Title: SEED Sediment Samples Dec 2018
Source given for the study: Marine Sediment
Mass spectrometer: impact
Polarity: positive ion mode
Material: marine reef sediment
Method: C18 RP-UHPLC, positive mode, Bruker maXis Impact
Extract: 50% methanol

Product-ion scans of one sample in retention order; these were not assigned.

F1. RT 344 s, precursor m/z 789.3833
302.1758 (2)
448.2235 (3)
449.2210 (2)
466.2338 (2)
602.3577 (3)
767.4042 (7)
768.3967 (4)
786.3792 (4)
786.8708 (3)
789.3855 (100)

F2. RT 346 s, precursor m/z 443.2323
399.1699 (10)
400.1733 (3)
413.1861 (1)
443.2322 (100)

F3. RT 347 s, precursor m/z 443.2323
399.1695 (11)
400.1714 (3)
401.1768 (1)
413.1857 (1)
443.2325 (100)

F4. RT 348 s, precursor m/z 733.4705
133.0855 (6)
177.1099 (2)
323.2587 (21)
324.2605 (5)
377.1815 (3)
730.4335 (6)
731.3801 (2)
731.4583 (11)
733.4706 (100)

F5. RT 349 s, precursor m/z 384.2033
95.0838 (6)
121.0275 (7)
137.1313 (22)
148.0382 (14)
149.0215 (100)
150.0258 (9)
165.0645 (4)
166.0488 (23)
175.0132 (7)
284.1634 (17)

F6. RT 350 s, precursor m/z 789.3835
137.1300 (1)
166.0470 (1)
302.1703 (1)
602.3582 (1)
767.3977 (2)
768.4044 (2)
786.3745 (2)
786.8795 (3)
787.3801 (1)
789.3840 (100)

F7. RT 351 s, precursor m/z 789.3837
133.0865 (1)
302.1741 (1)
367.2464 (1)
448.2198 (1)
466.2366 (1)
767.3983 (2)
786.3665 (1)
786.8738 (2)
787.4241 (2)
789.3831 (100)

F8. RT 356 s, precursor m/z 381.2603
137.1298 (5)
148.0407 (3)
149.0234 (13)
166.0483 (2)
171.0614 (49)
172.0667 (2)
173.0757 (9)
381.2603 (100)

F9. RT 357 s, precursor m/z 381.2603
105.0320 (7)
122.0589 (4)
137.1322 (4)
149.0219 (5)
171.0609 (41)
172.0648 (2)
173.0766 (10)
258.1839 (7)
379.2349 (4)
381.2600 (100)

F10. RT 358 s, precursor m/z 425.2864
137.1304 (5)
215.0878 (62)
216.0919 (6)
217.1026 (13)
425.2862 (100)

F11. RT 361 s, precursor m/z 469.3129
171.0613 (5)
173.0774 (2)
215.0880 (12)
217.1024 (4)
259.1138 (55)
260.1175 (7)
261.1290 (7)
469.3121 (100)

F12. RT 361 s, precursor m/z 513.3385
171.0632 (3)
215.0867 (12)
217.1061 (3)
259.1146 (5)
303.1392 (24)
304.1455 (3)
305.1521 (2)
510.3044 (5)
511.3234 (6)
513.3392 (100)

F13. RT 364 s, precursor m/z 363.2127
105.0322 (65)
122.0597 (13)
133.0274 (13)
137.1308 (42)
148.0375 (38)
149.0215 (81)
166.0477 (16)
284.1632 (53)
285.1653 (11)
363.2136 (100)

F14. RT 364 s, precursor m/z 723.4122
137.1303 (16)
154.1576 (12)
284.1639 (20)
448.2223 (18)
449.2108 (14)
454.3419 (12)
558.3710 (10)
602.3598 (31)
603.3625 (13)
723.4121 (100)

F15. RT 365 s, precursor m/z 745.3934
133.0828 (1)
137.1324 (1)
601.3705 (1)
602.3634 (1)
723.4153 (3)
724.4205 (1)
742.3857 (1)
742.8926 (1)
743.4076 (1)
745.3948 (100)

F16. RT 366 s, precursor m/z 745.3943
258.1828 (1)
405.2211 (1)
448.2211 (2)
723.4075 (2)
724.4184 (1)
725.4263 (1)
742.3872 (1)
742.8863 (1)
743.3867 (1)
745.3937 (100)

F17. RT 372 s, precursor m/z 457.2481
261.1322 (1)
413.1860 (11)
414.1893 (3)
427.1998 (1)
457.2478 (100)

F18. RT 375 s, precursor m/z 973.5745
133.0827 (6)
137.1313 (9)
208.1632 (5)
602.3559 (11)
603.3687 (8)
748.4061 (6)
749.4152 (5)
766.4147 (9)
970.5694 (8)
973.5838 (100)

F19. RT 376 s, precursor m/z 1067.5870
154.1583 (4)
302.1727 (10)
448.2244 (7)
466.2315 (6)
602.3622 (16)
603.3619 (8)
748.4051 (6)
766.4180 (6)
767.4168 (4)
1067.5881 (100)

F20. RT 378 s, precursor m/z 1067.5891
302.1716 (9)
448.2227 (6)
449.2151 (5)
466.2348 (9)
467.2367 (4)
602.3612 (16)
603.3579 (5)
748.4055 (8)
766.4211 (5)
1067.5901 (100)

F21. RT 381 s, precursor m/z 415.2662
119.0834 (17)
199.1664 (46)
233.0709 (6)
240.1070 (10)
357.1515 (6)
415.2653 (100)

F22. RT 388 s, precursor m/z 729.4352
133.0851 (19)
307.2617 (32)
427.2005 (4)
525.2952 (5)
685.3889 (6)
685.7330 (5)
726.7490 (4)
727.4232 (14)
727.7616 (14)
729.4303 (100)

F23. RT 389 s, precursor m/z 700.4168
133.0832 (13)
177.1104 (11)
307.2592 (29)
393.2152 (11)
427.1967 (10)
644.0139 (13)
697.4113 (13)
698.0739 (20)
698.4115 (19)
700.4113 (100)

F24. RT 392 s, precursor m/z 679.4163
105.0314 (26)
134.0564 (15)
137.1289 (17)
154.1564 (40)
258.1813 (53)
405.2139 (38)
422.2406 (36)
676.0642 (17)
676.3956 (15)
679.4156 (100)

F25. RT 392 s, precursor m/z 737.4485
89.0578 (3)
133.0827 (10)
307.2589 (22)
308.2645 (3)
734.0936 (5)
734.4321 (10)
734.7643 (3)
734.9343 (6)
735.4312 (4)
737.4427 (100)

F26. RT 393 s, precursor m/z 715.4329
89.0581 (6)
133.0828 (10)
145.0831 (2)
177.1080 (2)
307.2598 (25)
308.2634 (6)
712.4244 (5)
712.9226 (6)
713.4166 (2)
715.4281 (100)

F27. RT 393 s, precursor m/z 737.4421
89.0574 (5)
133.0822 (8)
177.1092 (3)
307.2574 (24)
308.2611 (5)
734.0887 (2)
734.4285 (9)
734.9318 (4)
735.4338 (3)
737.4372 (100)

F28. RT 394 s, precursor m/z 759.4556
89.0574 (4)
133.0826 (8)
177.1078 (4)
307.2576 (24)
308.2610 (6)
756.4404 (5)
756.9452 (5)
757.4437 (3)
759.4500 (100)

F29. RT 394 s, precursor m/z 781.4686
89.0572 (4)
133.0823 (7)
175.0931 (1)
177.1086 (3)
307.2573 (25)
308.2615 (4)
778.4533 (5)
778.9569 (4)
779.4601 (3)
781.4638 (100)

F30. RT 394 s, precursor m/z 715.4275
89.0571 (4)
95.0825 (1)
133.0830 (8)
177.1087 (5)
307.2576 (27)
308.2610 (4)
712.4158 (6)
712.9179 (5)
713.4139 (3)
715.4244 (100)

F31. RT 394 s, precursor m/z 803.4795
89.0573 (4)
133.0824 (8)
177.1080 (4)
307.2575 (24)
308.2602 (5)
737.9413 (1)
800.4683 (5)
800.9701 (5)
801.4675 (2)
803.4763 (100)

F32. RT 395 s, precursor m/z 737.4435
89.0575 (5)
133.0825 (9)
307.2577 (28)
308.2611 (7)
734.0922 (2)
734.4283 (10)
734.7601 (3)
734.9313 (5)
735.4325 (3)
737.4386 (100)

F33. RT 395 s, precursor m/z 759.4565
89.0577 (4)
133.0826 (8)
177.1077 (3)
307.2581 (25)
308.2618 (6)
309.2664 (2)
756.4423 (6)
756.9449 (6)
757.4476 (3)
759.4516 (100)

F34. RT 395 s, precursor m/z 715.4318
89.0573 (6)
133.0830 (12)
177.1083 (3)
307.2581 (31)
308.2618 (7)
309.2676 (1)
712.4174 (6)
712.9172 (5)
713.4161 (3)
715.4257 (100)

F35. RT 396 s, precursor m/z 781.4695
89.0572 (5)
133.0826 (9)
177.1084 (3)
307.2589 (24)
308.2617 (5)
715.4234 (2)
778.4570 (6)
778.9585 (5)
779.4606 (3)
781.4647 (100)

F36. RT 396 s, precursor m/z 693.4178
133.0828 (12)
177.1080 (6)
307.2581 (30)
308.2619 (7)
690.0677 (16)
690.4020 (33)
690.7353 (14)
691.0688 (8)
691.4059 (6)
693.4131 (100)

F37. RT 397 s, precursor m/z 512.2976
105.0310 (82)
137.1302 (100)
148.0368 (25)
149.0205 (82)
154.1561 (42)
166.0479 (30)
284.1616 (23)
302.1710 (24)
448.2204 (47)
449.2184 (24)

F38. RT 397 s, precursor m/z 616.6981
133.0836 (10)
307.2595 (22)
455.9830 (9)
475.9897 (10)
477.9871 (12)
540.0034 (35)
558.0135 (12)
614.6867 (10)
615.0267 (10)
616.6948 (100)

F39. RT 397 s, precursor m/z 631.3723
89.0581 (7)
133.0837 (7)
307.2608 (19)
308.2622 (4)
587.3386 (5)
627.8798 (10)
628.3793 (6)
629.3613 (11)
629.6976 (12)
631.3687 (100)

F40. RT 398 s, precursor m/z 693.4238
133.0842 (12)
177.1089 (6)
307.2600 (28)
308.2614 (5)
690.0706 (11)
690.4066 (28)
690.7429 (7)
690.9112 (4)
691.0789 (5)
693.4179 (100)

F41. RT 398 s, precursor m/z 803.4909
89.0579 (4)
133.0836 (6)
177.1113 (3)
307.2615 (24)
308.2647 (4)
737.9498 (2)
800.4742 (5)
800.9854 (7)
801.4840 (3)
803.4879 (100)

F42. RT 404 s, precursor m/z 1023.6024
258.1861 (6)
448.2258 (7)
466.2297 (6)
558.3715 (5)
559.3723 (4)
602.3553 (10)
603.3588 (3)
748.4124 (4)
749.3911 (4)
1023.5957 (100)

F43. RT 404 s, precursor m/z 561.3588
559.3244 (11)
561.3598 (100)

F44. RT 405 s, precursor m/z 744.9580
89.0595 (3)
133.0864 (3)
177.1124 (5)
307.2623 (16)
308.2650 (7)
741.4363 (3)
741.9444 (2)
742.4444 (3)
743.4464 (5)
744.9569 (100)

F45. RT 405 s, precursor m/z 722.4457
89.0576 (2)
133.0850 (4)
144.0735 (1)
177.1109 (2)
307.2607 (16)
308.2647 (4)
719.4356 (2)
719.9358 (2)
720.4327 (2)
722.4432 (100)

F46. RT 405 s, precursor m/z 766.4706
95.0856 (5)
133.0838 (10)
177.1102 (4)
305.2480 (4)
307.2636 (17)
568.2860 (6)
700.4296 (12)
700.9305 (10)
701.4311 (6)
766.4696 (100)

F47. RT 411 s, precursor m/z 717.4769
603.3691 (1)
717.4769 (100)

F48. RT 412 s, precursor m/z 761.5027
133.0860 (1)
307.2604 (1)
761.5027 (100)

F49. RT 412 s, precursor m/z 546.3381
307.2618 (16)
308.2646 (5)
543.3774 (100)
544.3781 (20)
546.3364 (73)

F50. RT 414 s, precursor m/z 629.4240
89.0576 (1)
133.0849 (2)
227.1996 (22)
228.2024 (4)
626.3689 (1)
627.3714 (1)
629.4220 (100)

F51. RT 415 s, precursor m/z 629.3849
133.0846 (2)
144.0762 (1)
227.1991 (23)
228.2033 (3)
563.3367 (1)
626.3713 (2)
626.8756 (1)
629.3812 (100)

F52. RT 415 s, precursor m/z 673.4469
227.1993 (3)
233.0666 (1)
307.2625 (1)
585.3508 (1)
585.8505 (1)
607.3671 (2)
607.8686 (2)
608.3659 (1)
670.8998 (1)
673.4501 (100)

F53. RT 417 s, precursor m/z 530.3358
89.0586 (4)
227.1991 (100)
228.2028 (15)
333.1877 (5)
483.2681 (5)
497.3007 (12)
497.8006 (6)
505.2825 (5)

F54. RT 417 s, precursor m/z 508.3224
133.0844 (4)
227.1992 (100)
228.2022 (17)
333.1871 (4)

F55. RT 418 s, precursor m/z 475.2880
89.0584 (5)
227.1992 (100)
228.2025 (15)
472.2780 (8)
472.7792 (6)
475.2868 (89)

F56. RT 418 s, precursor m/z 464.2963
89.0587 (5)
227.1993 (100)
228.2026 (18)
333.1857 (4)

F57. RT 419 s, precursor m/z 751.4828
227.1990 (1)
228.2030 (1)
751.4834 (100)

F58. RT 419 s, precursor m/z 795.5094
227.1992 (1)
228.2025 (1)
795.5095 (100)

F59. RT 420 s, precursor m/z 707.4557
227.1993 (1)
707.4568 (100)

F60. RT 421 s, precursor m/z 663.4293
227.1990 (1)
663.4304 (100)

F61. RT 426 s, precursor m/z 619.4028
331.9540 (5)
393.9695 (13)
413.9741 (8)
415.9718 (7)
455.9872 (11)
475.9926 (10)
477.9891 (21)
540.0058 (58)
558.0170 (17)
619.4038 (100)

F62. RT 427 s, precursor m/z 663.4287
105.0323 (2)
137.1321 (4)
154.1582 (2)
227.2006 (2)
284.1642 (2)
301.1840 (1)
448.2224 (2)
602.3608 (2)
661.4556 (2)
663.4295 (100)

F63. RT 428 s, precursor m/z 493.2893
105.0314 (8)
120.9656 (9)
153.0877 (4)
171.0979 (22)
251.0641 (100)
265.0784 (6)
363.1907 (27)
364.1919 (7)
381.1666 (14)
493.2908 (35)

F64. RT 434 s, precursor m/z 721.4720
133.0836 (3)
307.2636 (16)
349.2253 (3)
719.4325 (12)
721.4712 (100)

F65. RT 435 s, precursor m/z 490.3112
105.0331 (5)
159.1161 (4)
185.1148 (4)
251.0642 (8)
265.0793 (19)
448.2306 (4)
487.3208 (26)
487.8069 (5)
488.3279 (12)
490.3112 (100)

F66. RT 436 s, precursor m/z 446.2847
89.0587 (8)
133.0837 (6)
277.0919 (3)
437.2288 (4)
443.2720 (12)
443.2976 (17)
443.7729 (4)
444.3013 (6)
446.2845 (100)

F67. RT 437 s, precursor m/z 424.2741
277.0942 (10)
324.3269 (39)
385.1743 (10)
421.7694 (19)
424.2693 (100)

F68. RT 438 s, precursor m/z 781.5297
133.0842 (1)
303.2324 (1)
738.4392 (1)
781.5289 (100)

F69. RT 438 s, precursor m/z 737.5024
307.2615 (1)
737.5021 (100)

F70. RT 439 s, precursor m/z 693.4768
303.2285 (2)
693.4758 (100)

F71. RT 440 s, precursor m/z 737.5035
303.2263 (11)
307.2616 (11)
677.4529 (6)
694.4061 (9)
735.4405 (11)
735.9491 (6)
737.5038 (100)

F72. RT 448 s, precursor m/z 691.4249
89.0578 (2)
133.0846 (2)
283.2627 (3)
307.2641 (7)
669.3982 (4)
669.7288 (6)
670.0665 (4)
688.4547 (2)
689.4468 (43)
691.4250 (100)

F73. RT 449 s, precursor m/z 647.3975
89.0592 (5)
95.0829 (2)
133.0838 (4)
177.1119 (2)
307.2635 (7)
625.3677 (5)
625.7047 (3)
626.0417 (3)
645.4186 (31)
647.3973 (100)

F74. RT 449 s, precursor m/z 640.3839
133.0841 (12)
209.1862 (4)
227.1997 (26)
228.2017 (4)
263.2350 (5)
307.2612 (11)
308.2672 (6)
596.3546 (4)
638.3654 (7)
640.3793 (100)

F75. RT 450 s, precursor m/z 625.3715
477.9881 (4)
540.0059 (12)
622.0289 (100)
623.0317 (25)
625.3689 (5)

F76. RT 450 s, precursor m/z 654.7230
89.0591 (5)
95.0823 (4)
227.1980 (4)
307.2642 (9)
308.2636 (4)
610.6914 (6)
611.0217 (9)
640.0464 (6)
652.7142 (7)
654.7209 (100)

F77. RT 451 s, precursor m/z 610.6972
81.0698 (3)
133.0835 (5)
307.2625 (15)
308.2646 (4)
525.2886 (3)
569.3151 (3)
608.3907 (3)
608.6870 (3)
609.0242 (5)
610.6955 (100)

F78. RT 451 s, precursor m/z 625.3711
540.0063 (13)
622.0285 (100)
623.0315 (24)
625.3705 (8)

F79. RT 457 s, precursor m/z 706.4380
89.0600 (3)
109.1011 (1)
133.0863 (4)
263.2387 (1)
307.2630 (14)
308.2671 (1)
703.4471 (2)
703.9299 (3)
704.4241 (2)
706.4347 (100)

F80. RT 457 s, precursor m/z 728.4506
133.0860 (3)
171.1017 (1)
177.1130 (3)
307.2643 (11)
308.2674 (4)
309.2800 (1)
662.4048 (2)
725.4493 (4)
725.9464 (3)
728.4482 (100)

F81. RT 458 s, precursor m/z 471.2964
95.0863 (1)
121.1011 (1)
132.1051 (2)
133.0847 (1)
271.1185 (2)
333.1910 (1)
471.2959 (100)

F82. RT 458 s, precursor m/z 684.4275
89.0595 (3)
133.0854 (5)
177.1151 (2)
227.1984 (1)
307.2648 (16)
308.2687 (2)
618.8890 (1)
681.4156 (2)
681.9120 (2)
684.4213 (100)

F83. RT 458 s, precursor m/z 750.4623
89.0599 (5)
133.0852 (6)
177.1122 (3)
307.2653 (11)
308.2675 (3)
684.4170 (6)
684.9202 (3)
747.4565 (3)
748.4488 (4)
750.4600 (100)

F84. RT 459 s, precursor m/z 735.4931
256.2326 (1)
307.2662 (1)
507.2801 (1)
706.4336 (1)
706.9282 (1)
731.5001 (1)
732.5001 (3)
733.5005 (1)
735.4921 (100)

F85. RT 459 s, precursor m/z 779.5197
89.0597 (1)
305.2484 (7)
306.2552 (1)
307.2622 (3)
507.2780 (2)
750.4611 (4)
750.9608 (2)
776.5307 (5)
777.5294 (2)
779.5187 (100)

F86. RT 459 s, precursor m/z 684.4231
89.0593 (5)
109.1027 (3)
133.0856 (14)
255.2321 (61)
256.2375 (8)
307.2635 (8)
308.2644 (3)
507.2732 (7)
508.2769 (4)
684.4198 (100)

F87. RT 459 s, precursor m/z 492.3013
89.0587 (5)
93.0711 (4)
153.1244 (5)
265.0790 (7)
489.2906 (4)
492.3005 (100)

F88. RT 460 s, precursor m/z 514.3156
89.0616 (4)
133.0861 (5)
153.1250 (4)
200.1112 (3)
283.2649 (4)
287.0646 (5)
305.2469 (7)
411.2166 (3)
512.4982 (5)
514.3144 (100)

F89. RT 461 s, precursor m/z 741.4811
133.0871 (2)
161.1337 (2)
257.2278 (5)
307.2657 (8)
308.2660 (2)
309.2768 (2)
329.2484 (6)
706.4357 (4)
706.9362 (3)
741.4830 (100)

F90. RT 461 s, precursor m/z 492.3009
89.0595 (13)
95.0869 (5)
125.0983 (7)
265.0803 (9)
266.0788 (6)
305.2517 (12)
489.2953 (7)
492.2992 (100)

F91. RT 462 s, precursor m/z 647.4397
305.2473 (2)
643.4379 (1)
644.4471 (15)
645.4514 (5)
647.4390 (100)

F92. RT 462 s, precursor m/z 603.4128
599.4149 (1)
600.4214 (18)
601.4243 (5)
603.4117 (100)

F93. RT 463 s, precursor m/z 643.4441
133.0857 (2)
227.2045 (3)
255.2317 (22)
256.2364 (5)
307.2649 (3)
640.3928 (28)
640.8945 (16)
641.3987 (13)
641.9001 (2)
643.4441 (100)

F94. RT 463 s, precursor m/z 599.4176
255.2323 (12)
256.2367 (2)
596.3671 (1)
597.3819 (1)
599.4166 (100)

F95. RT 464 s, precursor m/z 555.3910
255.2323 (5)
256.2368 (1)
555.3907 (100)

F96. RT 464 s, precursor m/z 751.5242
750.4585 (1)
751.5240 (100)

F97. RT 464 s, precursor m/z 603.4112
89.0580 (3)
335.2559 (3)
505.3590 (3)
558.6765 (2)
559.0008 (4)
600.4197 (24)
601.4211 (8)
603.4135 (100)

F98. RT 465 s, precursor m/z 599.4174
133.0868 (7)
215.1262 (7)
227.2002 (15)
255.2336 (7)
309.2812 (5)
335.2563 (5)
596.3672 (21)
596.6925 (9)
596.8694 (15)
599.4171 (100)

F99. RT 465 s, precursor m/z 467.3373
255.2336 (1)
467.3372 (100)

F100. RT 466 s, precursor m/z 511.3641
255.2325 (1)
256.2625 (1)
335.2556 (1)
336.2599 (1)
511.3644 (100)
